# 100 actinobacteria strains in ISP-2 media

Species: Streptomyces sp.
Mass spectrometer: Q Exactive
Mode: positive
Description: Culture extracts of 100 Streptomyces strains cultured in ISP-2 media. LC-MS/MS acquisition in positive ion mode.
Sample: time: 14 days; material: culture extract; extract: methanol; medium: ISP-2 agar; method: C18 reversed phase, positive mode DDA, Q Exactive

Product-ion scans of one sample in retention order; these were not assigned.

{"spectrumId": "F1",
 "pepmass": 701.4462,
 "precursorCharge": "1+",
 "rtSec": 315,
 "moz": [173.129, 183.149, 187.144, 201.123, 215.139, 217.119, 231.134, 232.138, 305.186, 312.192, 316.187, 319.202, 323.197, 330.203, 333.217, 335.197, 337.212, 341.207, 344.218, 390.276, 413.240, 417.235, 418.270, 427.255, 431.250, 436.281, 445.266, 450.297, 496.277, 510.292, 620.403, 638.413, 648.398, 666.408],
 "y": [6, 5, 9, 7, 6, 24, 100, 5, 7, 6, 5, 17, 9, 21, 4, 5, 7, 3, 9, 7, 5, 4, 16, 3, 14, 9, 5, 3, 5, 4, 4, 4, 9, 6]}

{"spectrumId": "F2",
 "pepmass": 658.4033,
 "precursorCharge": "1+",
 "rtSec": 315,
 "moz": [129.102, 155.118, 167.082, 173.129, 187.144, 197.165, 201.124, 210.149, 215.139, 217.119, 218.122, 228.160, 231.134, 232.137, 238.155, 267.170, 279.170, 291.171, 292.174, 293.186, 294.190, 297.181, 307.202, 309.181, 310.185, 311.197, 312.199, 316.186, 325.214, 330.203, 364.260, 378.275, 382.270, 410.266, 417.234, 424.280],
 "y": [4, 4, 7, 28, 30, 5, 13, 4, 10, 40, 5, 4, 40, 4, 4, 5, 7, 7, 4, 100, 9, 4, 7, 7, 4, 55, 5, 6, 6, 7, 13, 14, 4, 8, 6, 4]}

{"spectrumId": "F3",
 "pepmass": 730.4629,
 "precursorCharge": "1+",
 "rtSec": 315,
 "moz": [120.066, 169.134, 173.129, 187.144, 201.123, 215.139, 217.119, 231.134, 232.138, 233.150, 250.180, 268.191, 312.192, 319.202, 326.208, 330.203, 333.217, 337.213, 344.218, 345.222, 347.233, 351.228, 352.231, 363.228, 365.244, 369.239, 413.239, 418.271, 418.306, 431.250, 436.281, 436.317, 445.266, 464.312, 482.323, 649.399],
 "y": [3, 3, 7, 33, 5, 20, 14, 100, 12, 24, 9, 17, 5, 5, 3, 14, 22, 4, 19, 3, 6, 29, 4, 4, 6, 10, 4, 7, 5, 12, 5, 7, 10, 13, 5, 3]}

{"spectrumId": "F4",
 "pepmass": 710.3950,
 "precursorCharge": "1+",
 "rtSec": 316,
 "moz": [231.134, 508.227, 511.312, 595.324, 595.372, 596.291, 621.347, 639.358, 640.362, 666.367, 678.369, 692.386, 693.389, 710.396],
 "y": [1, 1, 1, 1, 2, 1, 1, 16, 2, 3, 1, 4, 1, 100]}

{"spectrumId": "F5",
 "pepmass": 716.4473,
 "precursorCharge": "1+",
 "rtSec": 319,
 "moz": [120.066, 173.129, 185.092, 187.144, 201.123, 215.139, 217.119, 218.122, 231.134, 233.150, 250.181, 268.191, 316.187, 323.197, 330.203, 331.206, 333.218, 335.197, 337.212, 344.219, 349.213, 350.215, 351.229, 353.208, 369.238, 404.291, 417.235, 418.307, 431.250, 432.254, 432.286, 436.279, 445.266, 450.297, 464.312, 482.324],
 "y": [4, 21, 5, 38, 21, 29, 100, 8, 74, 15, 8, 13, 13, 8, 29, 4, 19, 8, 5, 8, 6, 5, 20, 6, 7, 5, 16, 5, 23, 6, 4, 8, 6, 5, 10, 8]}

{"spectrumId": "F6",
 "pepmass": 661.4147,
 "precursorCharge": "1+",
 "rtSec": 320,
 "moz": [129.102, 155.118, 167.082, 173.129, 183.113, 187.144, 201.123, 217.119, 218.123, 228.160, 267.171, 279.171, 293.186, 294.190, 297.181, 307.202, 311.197, 312.200, 316.187, 325.213, 329.207, 356.255, 364.260, 382.271, 392.255, 400.281, 410.265, 411.269, 417.235, 428.276, 608.366],
 "y": [4, 5, 3, 36, 4, 4, 20, 61, 3, 8, 5, 3, 100, 11, 3, 4, 77, 7, 20, 3, 4, 4, 26, 10, 11, 5, 36, 5, 12, 4, 4]}

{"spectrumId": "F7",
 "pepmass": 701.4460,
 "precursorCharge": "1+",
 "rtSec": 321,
 "moz": [173.129, 183.149, 187.144, 201.123, 215.139, 217.119, 231.134, 232.138, 312.192, 316.187, 319.202, 323.197, 330.203, 337.212, 341.207, 344.218, 390.275, 413.240, 417.235, 418.270, 431.250, 432.254, 436.281, 445.266, 496.277, 648.398, 666.408],
 "y": [10, 3, 8, 12, 7, 26, 100, 5, 4, 4, 10, 7, 18, 7, 3, 7, 6, 4, 6, 10, 41, 4, 6, 11, 3, 8, 6]}

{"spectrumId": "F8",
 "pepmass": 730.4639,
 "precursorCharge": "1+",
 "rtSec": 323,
 "moz": [120.066, 173.129, 187.144, 201.124, 211.181, 215.139, 217.119, 231.134, 232.138, 233.150, 250.181, 268.191, 316.187, 319.202, 326.208, 330.203, 331.206, 333.218, 344.219, 349.212, 351.228, 352.232, 361.249, 369.240, 417.235, 418.271, 418.307, 431.251, 432.253, 436.317, 445.267, 446.269, 464.313, 482.323, 648.398, 666.405],
 "y": [5, 8, 27, 8, 4, 23, 29, 100, 15, 29, 7, 14, 5, 5, 3, 12, 4, 13, 15, 4, 20, 4, 4, 10, 5, 4, 3, 25, 8, 7, 16, 7, 11, 5, 3, 4]}

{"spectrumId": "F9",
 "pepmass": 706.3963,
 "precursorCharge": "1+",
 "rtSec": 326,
 "moz": [155.118, 167.082, 173.129, 174.132, 201.124, 217.119, 218.122, 231.134, 244.191, 254.175, 255.179, 272.186, 273.189, 311.197, 312.200, 316.187, 329.208, 337.212, 338.216, 355.223, 356.226, 373.234, 408.286, 409.290, 417.235, 418.238, 426.297, 436.281, 437.285, 454.292, 455.295, 635.361, 652.392, 662.374, 688.391, 706.401],
 "y": [1, 1, 6, 1, 6, 16, 2, 1, 2, 5, 1, 4, 1, 4, 1, 4, 1, 29, 8, 20, 6, 1, 5, 2, 3, 1, 1, 2, 1, 9, 4, 2, 1, 2, 1, 100]}

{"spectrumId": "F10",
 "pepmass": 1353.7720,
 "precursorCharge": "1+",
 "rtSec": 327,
 "moz": [639.361, 666.369, 667.374, 688.349, 710.395, 711.398],
 "y": [4, 44, 5, 4, 100, 11]}

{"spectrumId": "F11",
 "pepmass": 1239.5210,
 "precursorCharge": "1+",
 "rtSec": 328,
 "moz": [128.071, 144.065, 185.092, 272.125, 293.186, 301.139, 301.153, 312.120, 319.162, 329.148, 341.147, 358.172, 385.172, 410.265, 429.210, 430.193, 447.220, 456.209, 466.194, 473.236, 483.221, 484.204, 485.208, 501.231, 502.235, 514.215, 572.268, 573.251, 590.279, 591.281, 666.367, 669.273, 680.382, 681.386, 686.301, 775.347],
 "y": [13, 6, 7, 12, 4, 8, 5, 5, 31, 30, 12, 64, 9, 5, 7, 9, 39, 9, 6, 5, 9, 84, 7, 49, 5, 6, 5, 11, 100, 11, 7, 18, 12, 5, 13, 29]}

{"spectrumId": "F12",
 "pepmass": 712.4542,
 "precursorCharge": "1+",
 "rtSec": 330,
 "moz": [102.091, 169.134, 186.113, 187.144, 197.129, 197.165, 213.124, 215.139, 217.118, 231.134, 232.137, 233.150, 250.180, 268.191, 299.197, 326.208, 333.217, 344.218, 351.228, 369.239, 418.306, 427.255, 431.251, 436.317, 445.266, 464.313, 510.293, 640.362, 666.444, 680.384, 694.398],
 "y": [3, 6, 6, 10, 4, 8, 3, 10, 8, 100, 4, 4, 10, 3, 7, 10, 17, 15, 11, 3, 7, 3, 3, 5, 4, 9, 4, 4, 4, 11, 5]}

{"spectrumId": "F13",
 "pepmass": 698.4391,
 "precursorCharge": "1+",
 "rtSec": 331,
 "moz": [167.082, 169.134, 173.129, 187.144, 197.129, 197.165, 201.123, 215.139, 217.119, 231.134, 232.138, 250.180, 299.196, 319.202, 326.207, 330.203, 333.217, 337.213, 344.218, 351.228, 404.291, 418.307, 427.256, 431.250, 432.286, 445.266, 450.297, 496.277, 510.292, 609.349, 652.428, 662.414, 680.384, 681.387],
 "y": [4, 4, 3, 22, 4, 9, 3, 14, 44, 100, 4, 5, 4, 17, 4, 12, 11, 8, 16, 5, 10, 4, 3, 6, 7, 12, 3, 5, 4, 6, 4, 4, 36, 7]}

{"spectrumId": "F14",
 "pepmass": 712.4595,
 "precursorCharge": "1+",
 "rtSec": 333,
 "moz": [102.091, 123.081, 169.134, 186.113, 187.144, 197.165, 213.123, 215.139, 217.118, 231.134, 232.137, 250.181, 299.197, 326.207, 333.217, 344.218, 351.229, 365.208, 418.307, 445.264, 446.301, 464.312, 510.292, 595.370, 609.347, 623.363, 680.385, 681.388, 694.400, 695.404],
 "y": [4, 3, 5, 4, 22, 5, 3, 14, 3, 100, 4, 7, 4, 6, 11, 16, 7, 4, 4, 9, 4, 3, 3, 10, 5, 5, 44, 9, 35, 5]}

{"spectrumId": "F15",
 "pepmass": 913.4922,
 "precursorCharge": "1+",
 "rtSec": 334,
 "moz": [173.129, 192.103, 201.123, 217.119, 219.134, 250.181, 268.060, 284.161, 286.071, 333.218, 339.098, 339.134, 340.118, 351.229, 357.109, 358.112, 365.150, 369.240, 375.119, 376.122, 404.292, 411.156, 422.302, 428.182, 429.166, 432.286, 446.192, 450.297, 468.307, 539.250, 539.345, 557.354, 606.282, 624.292, 628.299, 778.404],
 "y": [7, 10, 11, 5, 11, 13, 7, 7, 52, 31, 8, 20, 8, 17, 97, 8, 6, 6, 100, 7, 7, 48, 4, 16, 6, 8, 9, 29, 20, 8, 6, 8, 22, 22, 9, 4]}

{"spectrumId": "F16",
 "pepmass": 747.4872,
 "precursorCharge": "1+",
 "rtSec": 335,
 "moz": [173.129, 183.149, 187.144, 201.124, 215.139, 217.119, 231.134, 232.138, 250.181, 312.192, 330.203, 333.218, 344.218, 351.229, 404.292, 413.240, 431.250, 432.254, 432.287, 445.267, 450.297, 496.279, 662.413, 680.425],
 "y": [7, 3, 5, 9, 6, 9, 100, 5, 3, 4, 20, 7, 5, 7, 3, 5, 49, 7, 8, 9, 6, 3, 5, 7]}

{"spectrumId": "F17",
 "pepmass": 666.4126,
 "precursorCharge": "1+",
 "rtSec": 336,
 "moz": [101.071, 155.118, 167.082, 172.097, 173.129, 183.113, 187.144, 201.124, 215.139, 217.119, 218.123, 231.134, 238.155, 250.180, 316.187, 319.202, 330.203, 333.218, 351.228, 404.291, 417.234, 432.286, 595.333, 622.342, 648.356],
 "y": [3, 4, 3, 4, 46, 4, 12, 28, 5, 100, 5, 8, 4, 6, 18, 5, 9, 19, 5, 13, 9, 3, 22, 3, 7]}

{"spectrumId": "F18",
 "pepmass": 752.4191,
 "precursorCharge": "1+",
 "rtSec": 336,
 "moz": [566.313, 567.316, 620.325, 621.384, 648.319, 649.321, 720.416, 721.420, 734.395, 735.388, 736.390, 752.410],
 "y": [17, 3, 3, 22, 14, 3, 93, 18, 3, 27, 7, 100]}

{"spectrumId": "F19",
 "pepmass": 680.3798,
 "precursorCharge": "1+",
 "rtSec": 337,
 "moz": [173.129, 187.144, 231.134, 319.202, 333.218, 404.292, 481.300, 565.320, 565.358, 591.336, 592.319, 609.348, 610.351, 636.355, 637.360, 662.374, 680.385],
 "y": [2, 1, 11, 1, 2, 1, 2, 2, 2, 1, 1, 27, 4, 4, 1, 4, 100]}

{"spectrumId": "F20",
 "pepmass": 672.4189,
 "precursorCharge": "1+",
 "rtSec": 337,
 "moz": [129.102, 167.082, 169.134, 173.129, 187.144, 188.147, 201.124, 211.180, 215.139, 217.119, 224.165, 226.144, 231.134, 232.138, 252.171, 293.186, 294.189, 305.187, 306.190, 307.202, 308.205, 309.181, 311.197, 323.197, 324.200, 325.213, 330.203, 331.206, 344.218, 378.275, 380.255, 392.290, 406.270, 422.265, 424.281, 431.251],
 "y": [4, 10, 4, 23, 47, 4, 13, 5, 14, 41, 4, 4, 100, 4, 6, 58, 4, 8, 6, 52, 5, 10, 50, 9, 5, 33, 14, 4, 9, 25, 4, 5, 4, 4, 10, 12]}

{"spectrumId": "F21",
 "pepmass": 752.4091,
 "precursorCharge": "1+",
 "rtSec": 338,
 "moz": [405.220, 440.133, 467.219, 484.223, 549.285, 566.313, 567.315, 620.326, 621.384, 648.319, 649.323, 665.342, 666.329, 717.373, 720.416, 721.420, 734.403, 735.387, 736.390, 752.411],
 "y": [1, 1, 1, 1, 3, 20, 4, 2, 7, 14, 3, 1, 2, 2, 39, 9, 4, 27, 6, 100]}

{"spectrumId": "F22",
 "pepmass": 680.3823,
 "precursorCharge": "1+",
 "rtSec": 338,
 "moz": [231.134, 333.218, 481.300, 521.330, 565.320, 565.358, 591.337, 592.318, 609.348, 610.351, 636.356, 662.374, 680.385],
 "y": [8, 2, 2, 1, 2, 2, 1, 1, 27, 4, 4, 3, 100]}

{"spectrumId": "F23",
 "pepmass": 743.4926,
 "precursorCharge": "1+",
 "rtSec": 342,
 "moz": [173.129, 183.149, 187.144, 197.165, 201.123, 215.139, 217.119, 231.134, 232.138, 312.192, 319.202, 326.208, 330.203, 333.218, 337.213, 344.218, 345.222, 351.228, 375.264, 404.291, 431.251, 432.286, 445.266, 446.269, 450.297, 652.429, 662.413, 680.424],
 "y": [4, 3, 13, 3, 4, 15, 25, 100, 6, 4, 7, 4, 14, 9, 7, 21, 3, 5, 4, 6, 18, 13, 37, 5, 7, 3, 8, 6]}

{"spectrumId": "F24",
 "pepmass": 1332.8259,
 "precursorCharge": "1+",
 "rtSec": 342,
 "moz": [173.129, 187.144, 215.139, 217.119, 228.160, 293.186, 307.202, 311.197, 316.187, 325.212, 329.207, 330.202, 370.271, 378.275, 396.286, 398.265, 406.271, 414.297, 417.235, 424.281, 425.285, 431.250, 442.292, 622.381, 640.391],
 "y": [5, 27, 15, 42, 4, 64, 10, 94, 5, 6, 15, 14, 6, 19, 25, 5, 14, 20, 7, 100, 7, 24, 34, 11, 5]}

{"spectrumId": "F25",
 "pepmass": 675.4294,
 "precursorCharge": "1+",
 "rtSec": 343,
 "moz": [143.118, 169.134, 173.129, 187.144, 197.129, 201.124, 210.149, 215.139, 217.119, 218.122, 228.160, 267.171, 293.186, 294.190, 307.202, 311.197, 312.201, 325.212, 329.207, 330.202, 378.276, 379.279, 396.286, 406.270, 414.297, 424.281, 425.284, 431.250],
 "y": [4, 5, 5, 45, 3, 3, 4, 20, 55, 3, 7, 5, 98, 9, 13, 100, 10, 10, 7, 14, 33, 4, 13, 11, 5, 32, 4, 6]}

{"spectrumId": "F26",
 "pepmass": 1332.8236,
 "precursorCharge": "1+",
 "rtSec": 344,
 "moz": [173.129, 187.144, 201.124, 215.139, 217.119, 293.187, 307.202, 311.197, 316.187, 325.213, 329.207, 330.202, 370.270, 378.276, 396.286, 398.266, 406.271, 414.297, 417.235, 424.281, 425.284, 431.251, 442.292, 622.381, 640.394, 680.384],
 "y": [8, 19, 5, 15, 41, 46, 22, 69, 6, 20, 9, 12, 5, 18, 21, 7, 8, 15, 11, 100, 10, 15, 32, 8, 4, 4]}

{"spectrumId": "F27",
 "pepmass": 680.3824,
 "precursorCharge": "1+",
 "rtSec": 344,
 "moz": [187.144, 217.119, 231.134, 481.300, 565.320, 565.358, 591.337, 592.320, 609.348, 610.351, 636.355, 662.374, 680.385],
 "y": [2, 1, 7, 2, 2, 3, 1, 1, 26, 5, 4, 3, 100]}

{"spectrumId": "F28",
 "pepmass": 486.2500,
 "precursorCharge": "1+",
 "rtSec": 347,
 "moz": [123.081, 172.041, 173.025, 201.019, 218.046, 291.193, 309.204, 334.236, 352.234, 378.226, 396.224, 486.250],
 "y": [1, 1, 2, 1, 11, 1, 2, 1, 1, 4, 1, 100]}

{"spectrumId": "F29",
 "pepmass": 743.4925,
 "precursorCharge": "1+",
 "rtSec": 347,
 "moz": [123.080, 173.129, 183.149, 187.144, 201.124, 217.118, 231.134, 232.138, 312.191, 330.203, 333.218, 351.229, 404.291, 431.251, 432.253, 432.286, 445.266, 450.297, 496.276, 662.413, 680.425, 698.432],
 "y": [4, 8, 3, 3, 11, 5, 100, 5, 3, 20, 8, 6, 4, 42, 5, 6, 5, 6, 4, 4, 6, 4]}

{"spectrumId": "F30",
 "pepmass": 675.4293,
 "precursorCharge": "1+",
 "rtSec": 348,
 "moz": [129.102, 155.118, 167.082, 173.129, 183.113, 187.144, 201.123, 215.139, 217.119, 218.122, 231.134, 242.175, 281.186, 293.186, 307.202, 308.205, 311.197, 316.187, 325.212, 326.216, 343.223, 370.271, 378.275, 379.279, 396.286, 406.271, 414.297, 417.235, 424.281, 425.284, 442.292],
 "y": [5, 5, 3, 30, 3, 8, 17, 4, 53, 3, 4, 7, 6, 19, 100, 9, 19, 11, 75, 7, 4, 4, 28, 4, 11, 11, 4, 8, 37, 5, 3]}

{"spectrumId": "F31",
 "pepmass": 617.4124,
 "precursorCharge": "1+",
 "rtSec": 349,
 "moz": [123.080, 167.082, 169.134, 187.144, 215.139, 231.170, 240.196, 252.171, 254.175, 258.207, 268.191, 275.134, 286.201, 307.202, 323.233, 325.213, 337.213, 349.212, 351.228, 352.231, 355.223, 369.239, 370.242, 392.290, 422.302, 436.318, 438.297, 464.313, 482.324, 529.298, 530.301, 573.325],
 "y": [3, 10, 4, 41, 27, 6, 4, 6, 4, 10, 37, 3, 9, 8, 4, 19, 12, 4, 100, 13, 6, 62, 5, 4, 3, 21, 4, 5, 8, 20, 5, 10]}

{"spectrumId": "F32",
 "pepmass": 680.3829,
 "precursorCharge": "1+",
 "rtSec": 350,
 "moz": [231.134, 481.300, 521.330, 565.321, 565.358, 591.337, 592.319, 609.348, 610.351, 636.356, 648.359, 662.374, 680.385],
 "y": [4, 2, 1, 1, 3, 1, 1, 25, 4, 4, 1, 3, 100]}

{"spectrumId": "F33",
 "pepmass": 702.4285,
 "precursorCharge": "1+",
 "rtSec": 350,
 "moz": [167.082, 173.129, 187.144, 201.124, 203.102, 215.139, 217.119, 218.122, 219.134, 231.134, 240.160, 258.207, 268.191, 286.201, 307.202, 311.196, 316.187, 323.197, 325.212, 330.202, 337.213, 351.228, 352.232, 355.223, 369.239, 370.242, 415.230, 417.235, 422.302, 424.281, 431.251, 450.296, 468.307, 614.313, 615.317, 658.341],
 "y": [11, 34, 20, 24, 4, 12, 78, 6, 4, 41, 5, 7, 22, 10, 15, 4, 11, 9, 19, 11, 22, 100, 11, 13, 48, 5, 7, 12, 14, 6, 8, 7, 10, 22, 4, 14]}

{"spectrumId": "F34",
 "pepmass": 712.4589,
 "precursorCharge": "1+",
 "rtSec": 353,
 "moz": [169.134, 186.113, 187.144, 197.128, 197.165, 215.139, 217.119, 231.134, 232.138, 250.180, 299.197, 326.208, 330.203, 333.218, 344.218, 351.228, 365.208, 409.162, 418.307, 431.250, 445.266, 446.302, 464.314, 694.398, 695.403],
 "y": [4, 4, 34, 4, 5, 21, 23, 100, 5, 5, 4, 5, 8, 10, 18, 7, 4, 3, 4, 6, 12, 4, 4, 13, 4]}

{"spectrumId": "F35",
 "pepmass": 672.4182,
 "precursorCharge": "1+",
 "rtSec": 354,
 "moz": [143.118, 167.082, 169.134, 173.129, 187.144, 188.148, 197.165, 201.123, 203.103, 215.139, 217.119, 224.165, 228.160, 231.134, 232.138, 242.176, 252.171, 267.171, 281.186, 293.186, 294.190, 307.202, 308.205, 309.181, 311.197, 321.218, 325.213, 330.203, 339.228, 344.218, 378.276, 392.291, 406.270, 424.281, 431.250, 438.296],
 "y": [4, 8, 6, 20, 55, 7, 6, 10, 4, 23, 39, 5, 5, 100, 18, 6, 7, 4, 5, 48, 4, 73, 5, 5, 38, 10, 50, 18, 5, 15, 26, 12, 4, 8, 5, 4]}

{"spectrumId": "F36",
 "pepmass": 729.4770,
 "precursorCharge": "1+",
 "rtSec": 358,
 "moz": [169.134, 187.144, 197.129, 197.165, 215.139, 231.134, 232.138, 250.180, 299.197, 326.208, 333.218, 344.218, 351.228, 418.307, 427.255, 436.318, 445.266, 446.301, 464.313, 510.292, 666.444, 676.430, 694.439],
 "y": [4, 10, 4, 6, 11, 100, 6, 6, 5, 9, 16, 25, 12, 5, 7, 4, 13, 11, 9, 6, 4, 7, 5]}

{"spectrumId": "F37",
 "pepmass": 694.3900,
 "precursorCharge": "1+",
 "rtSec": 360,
 "moz": [102.091, 123.080, 138.055, 167.082, 169.134, 186.113, 187.144, 197.165, 213.124, 215.140, 231.134, 232.138, 245.150, 250.180, 299.197, 326.208, 333.217, 344.218, 351.229, 418.307, 446.302, 495.315, 535.349, 563.344, 579.282, 579.337, 579.376, 605.353, 623.364, 624.368, 650.372, 662.375, 663.376, 676.390],
 "y": [5, 3, 5, 5, 4, 4, 18, 8, 5, 7, 80, 4, 5, 5, 10, 5, 30, 12, 7, 10, 4, 7, 3, 4, 3, 5, 8, 5, 100, 14, 15, 20, 3, 13]}

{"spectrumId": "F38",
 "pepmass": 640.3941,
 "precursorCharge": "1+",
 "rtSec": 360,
 "moz": [101.060, 102.092, 113.060, 123.081, 138.055, 155.118, 167.082, 168.066, 173.129, 183.150, 186.113, 187.144, 201.123, 210.149, 215.139, 217.119, 231.134, 232.138, 238.155, 267.171, 283.201, 285.181, 293.186, 294.190, 307.202, 311.197, 312.192, 330.202, 364.260, 392.255, 431.250, 640.395],
 "y": [4, 4, 4, 3, 14, 5, 5, 3, 23, 8, 5, 6, 13, 8, 3, 25, 100, 8, 4, 4, 3, 11, 37, 4, 5, 11, 7, 18, 13, 7, 3, 3]}

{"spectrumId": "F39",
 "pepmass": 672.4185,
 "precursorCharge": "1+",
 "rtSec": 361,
 "moz": [143.118, 167.082, 169.134, 173.129, 187.144, 214.180, 215.139, 217.119, 224.165, 231.134, 242.175, 252.171, 279.207, 281.186, 293.186, 307.202, 308.206, 311.197, 325.213, 326.216, 330.203, 378.275, 392.291, 393.294, 410.302, 420.286, 431.251, 438.297],
 "y": [5, 6, 6, 4, 56, 3, 19, 52, 6, 14, 7, 5, 4, 7, 9, 100, 8, 7, 74, 6, 17, 4, 31, 3, 4, 3, 4, 8]}

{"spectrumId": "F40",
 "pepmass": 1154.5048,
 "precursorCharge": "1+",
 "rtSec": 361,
 "moz": [128.071, 138.055, 144.066, 185.092, 248.125, 272.125, 301.139, 312.119, 314.135, 329.134, 358.172, 359.157, 376.183, 484.205, 501.230, 502.215, 503.217, 519.242, 520.245, 687.281, 704.311],
 "y": [9, 4, 4, 3, 16, 3, 6, 5, 15, 4, 6, 53, 40, 16, 4, 49, 4, 100, 7, 5, 24]}
